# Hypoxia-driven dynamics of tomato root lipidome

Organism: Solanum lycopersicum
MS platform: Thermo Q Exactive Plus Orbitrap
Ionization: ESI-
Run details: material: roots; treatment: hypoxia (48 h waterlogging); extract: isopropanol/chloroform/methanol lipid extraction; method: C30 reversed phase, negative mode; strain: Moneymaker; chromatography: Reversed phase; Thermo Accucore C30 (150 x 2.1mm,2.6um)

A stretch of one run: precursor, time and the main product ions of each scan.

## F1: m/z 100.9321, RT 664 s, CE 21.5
64.9943 1
100.9321 100

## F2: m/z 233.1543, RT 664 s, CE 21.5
83.0485 2
195.8782 1
219.2324 3
233.1542 100

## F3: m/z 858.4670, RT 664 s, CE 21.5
100.9321 33
115.9193 74
143.0584 5
144.9222 100
219.2726 10
249.2076 5
262.9712 4
358.4112 4
473.0806 5
590.6836 6
655.8265 5

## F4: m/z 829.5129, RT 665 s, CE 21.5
85.0414 3
97.8629 3
112.9841 25
302.6795 3
472.7744 3
829.5137 100

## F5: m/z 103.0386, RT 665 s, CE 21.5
57.0330 100
100.9243 18
103.0386 35

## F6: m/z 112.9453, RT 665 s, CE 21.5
68.9942 100

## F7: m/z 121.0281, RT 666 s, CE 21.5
70.9111 20
91.0178 3
112.9519 3
121.0281 100

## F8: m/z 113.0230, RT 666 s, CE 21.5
68.9942 100

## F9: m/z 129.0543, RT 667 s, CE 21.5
71.9813 59
74.0024 59
85.0281 85
129.0544 100

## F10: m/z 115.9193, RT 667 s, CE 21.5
99.9242 10
115.9193 100

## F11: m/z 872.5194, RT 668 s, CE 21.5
100.9321 16
115.9193 41
158.9743 100

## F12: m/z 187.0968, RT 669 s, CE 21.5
66.9931 4
97.9305 3
110.8484 3
113.9253 6
125.0959 48
142.8970 6
143.8977 8
158.8921 12
159.8926 15
187.0967 100

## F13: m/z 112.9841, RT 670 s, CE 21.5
68.9942 100
112.9841 10

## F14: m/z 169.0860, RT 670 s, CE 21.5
71.0484 7
125.0595 12
125.0957 100
163.9699 6
169.0860 36

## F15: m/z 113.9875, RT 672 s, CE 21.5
50.0191 5
68.9942 100
69.9976 91
97.9298 15
113.9874 17

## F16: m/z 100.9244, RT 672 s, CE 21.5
86.1046 2
100.9245 100

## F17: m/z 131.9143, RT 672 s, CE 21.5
99.9243 9
100.9320 7
115.9193 100

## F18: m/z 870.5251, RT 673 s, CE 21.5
69.9934 16
98.9376 21
113.9247 42
156.9798 100

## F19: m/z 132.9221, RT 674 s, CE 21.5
100.9321 6
115.9193 100
116.9194 5
132.9221 20

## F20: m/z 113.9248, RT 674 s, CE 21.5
68.9942 64
69.9976 50
97.9296 14
113.9248 100

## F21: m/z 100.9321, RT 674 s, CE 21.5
52.1408 1
58.3330 1
60.6759 1
71.1673 4
71.1713 2
71.8649 1
78.5047 1
80.4699 1
100.9321 100

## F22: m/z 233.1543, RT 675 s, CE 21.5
70.6088 9
83.0486 3
188.9415 2
233.1542 100

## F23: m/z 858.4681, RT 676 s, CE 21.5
100.9323 26
115.9193 70
144.9222 100
624.5956 4

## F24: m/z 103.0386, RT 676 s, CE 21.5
57.0331 100
59.0486 21
70.9134 65
100.9243 23
103.0386 37

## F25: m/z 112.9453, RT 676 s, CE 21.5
68.9942 100

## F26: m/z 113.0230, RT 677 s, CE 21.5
68.9942 100

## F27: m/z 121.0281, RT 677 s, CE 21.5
51.4274 3
97.2673 10
110.2562 3
121.0281 100

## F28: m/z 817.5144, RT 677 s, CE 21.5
265.1845 2
304.1659 2
527.1628 2
706.7848 2
737.8571 2
751.1516 2
771.4578 5
817.5134 100

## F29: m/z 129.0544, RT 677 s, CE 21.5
62.9027 54
65.9501 50
85.0281 100
99.9243 83
129.0545 87

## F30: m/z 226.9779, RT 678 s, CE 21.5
68.9939 8
112.9842 100
121.1157 6
127.0833 5

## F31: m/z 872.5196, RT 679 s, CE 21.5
100.9321 18
115.9193 41
158.9743 100

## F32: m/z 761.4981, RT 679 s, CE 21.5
59.0122 9
71.0121 5
89.0227 15
101.0231 8
120.0373 5
152.9948 11
251.2010 34
255.3012 6
299.2592 60
477.6705 5
527.2993 100
533.4753 6
535.4822 15
642.6031 7
715.5465 96
761.4958 94

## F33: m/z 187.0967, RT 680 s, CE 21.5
78.8957 4
113.9250 7
125.0959 51
126.0989 5
142.8972 8
143.1062 5
143.8978 12
158.8918 11
159.8926 17
187.0968 100

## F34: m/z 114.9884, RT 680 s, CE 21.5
68.9942 38
97.9298 9
99.9242 100

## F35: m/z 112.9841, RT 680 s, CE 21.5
68.9942 100
112.9841 10

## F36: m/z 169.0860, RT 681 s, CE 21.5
54.8920 7
71.0485 8
125.0594 8
125.0958 100
155.8134 6
169.0865 41

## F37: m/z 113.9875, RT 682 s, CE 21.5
68.9942 100
69.9975 87
70.0509 23
97.9299 8
113.9874 16

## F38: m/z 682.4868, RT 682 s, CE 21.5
68.9942 7
112.9842 100

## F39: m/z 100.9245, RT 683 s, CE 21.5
75.0783 2
100.9245 100

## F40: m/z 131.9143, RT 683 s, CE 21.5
99.9242 12
100.9320 7
115.9193 100

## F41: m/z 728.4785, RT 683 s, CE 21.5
100.9321 12
115.9192 35
141.1674 4
158.9744 100
241.2175 5
253.2142 4
279.2321 16
355.7137 4
682.5288 9

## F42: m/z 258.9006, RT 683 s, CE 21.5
200.8581 100

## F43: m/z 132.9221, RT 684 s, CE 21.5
100.9321 5
115.9193 100
116.9191 4
132.9221 20

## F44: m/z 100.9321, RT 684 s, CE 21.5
70.8897 2
70.8939 4
100.9321 100

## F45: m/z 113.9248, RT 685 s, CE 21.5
68.9942 100
69.9975 90
97.9298 12
113.9248 90

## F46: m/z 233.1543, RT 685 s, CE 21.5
53.1949 1
64.7713 1
69.0897 1
70.1712 8
70.1757 6
109.9456 1
203.2836 2
233.1542 100

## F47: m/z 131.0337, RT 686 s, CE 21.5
85.0644 20
87.0434 60
98.9378 17
99.9244 38
113.9247 100
122.8821 11
131.0337 21

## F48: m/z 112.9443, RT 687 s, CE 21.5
68.9942 100

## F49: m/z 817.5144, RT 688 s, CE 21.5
70.9097 5
77.9816 1
115.0337 1
201.9620 1
450.9088 1
451.8001 1
576.0002 1
733.8242 1
817.5137 100

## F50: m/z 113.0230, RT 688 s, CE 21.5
68.9942 100

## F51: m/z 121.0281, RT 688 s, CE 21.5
67.1336 4
71.1217 17
121.0281 100

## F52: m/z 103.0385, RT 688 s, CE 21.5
57.0330 100
59.0123 15
59.0488 19
100.9247 23
103.0386 43

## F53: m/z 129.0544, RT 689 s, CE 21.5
56.4111 21
61.0694 21
63.3176 20
64.2612 20
71.1795 100
113.1694 25

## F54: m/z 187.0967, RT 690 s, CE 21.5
81.9229 4
125.0362 4
125.0957 41
143.8976 8
158.8921 15
159.8923 17
187.0967 100

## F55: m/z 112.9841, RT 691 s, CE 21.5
68.9942 100
112.9841 10

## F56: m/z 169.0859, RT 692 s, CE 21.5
108.0683 7
120.9213 6
125.0958 100
138.0657 7
169.0859 42

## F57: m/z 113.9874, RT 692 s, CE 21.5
68.9942 100
69.9975 86
70.8864 36
97.9297 8
113.9877 15

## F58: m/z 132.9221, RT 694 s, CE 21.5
100.9321 5
115.9193 100
116.9193 5
132.9222 17

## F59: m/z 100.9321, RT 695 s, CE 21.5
71.0656 16
100.9321 100

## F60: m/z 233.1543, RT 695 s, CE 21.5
63.0124 1
107.8643 2
131.0563 1
133.1020 2
224.7635 2
233.1542 100

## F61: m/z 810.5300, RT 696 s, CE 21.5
68.9941 8
112.9842 57
279.2328 100
764.4741 4
810.5292 67

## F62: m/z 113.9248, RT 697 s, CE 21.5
68.9943 100
69.9975 92
75.8721 7
97.9295 6
113.9246 59

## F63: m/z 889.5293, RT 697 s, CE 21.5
68.9941 14
112.9841 100

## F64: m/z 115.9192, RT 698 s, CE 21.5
73.0278 1
97.2679 2
99.9243 10
115.9193 100

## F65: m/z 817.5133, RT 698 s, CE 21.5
61.9866 3
173.1694 3
229.8969 2
279.2326 3
309.0312 3
409.3446 2
569.6934 2
645.8127 3
767.5432 5
817.5131 100

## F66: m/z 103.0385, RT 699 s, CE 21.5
57.0330 100
59.0487 23
70.9093 88
87.0119 14
103.0385 51

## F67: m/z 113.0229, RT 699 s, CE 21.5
68.9942 100

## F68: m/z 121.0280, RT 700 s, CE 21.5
58.1632 6
62.0279 5
65.6575 5
70.7577 15
70.7625 21
74.0304 5
75.2563 5
77.6270 5
113.5209 6
121.0281 100

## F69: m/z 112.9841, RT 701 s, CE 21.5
68.9942 100
112.9841 10

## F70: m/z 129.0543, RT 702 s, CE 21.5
65.8870 30
71.1758 100
71.1800 87
71.3235 30
81.7619 31
83.6486 27
85.0278 50
89.8023 35

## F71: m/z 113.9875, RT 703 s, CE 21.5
59.9032 7
68.9942 100
69.9975 69
113.9877 18

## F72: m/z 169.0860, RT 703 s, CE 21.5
53.8179 8
57.9771 8
71.1760 36
71.1801 20
99.3879 9
116.4432 9
125.0958 100
169.0862 44

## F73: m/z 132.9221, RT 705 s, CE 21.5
100.9319 5
115.9193 100
116.9194 5
132.9221 19

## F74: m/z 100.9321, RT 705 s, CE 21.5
52.9421 3
57.9489 3
71.0641 4
71.0682 11
75.9782 3
100.9320 100
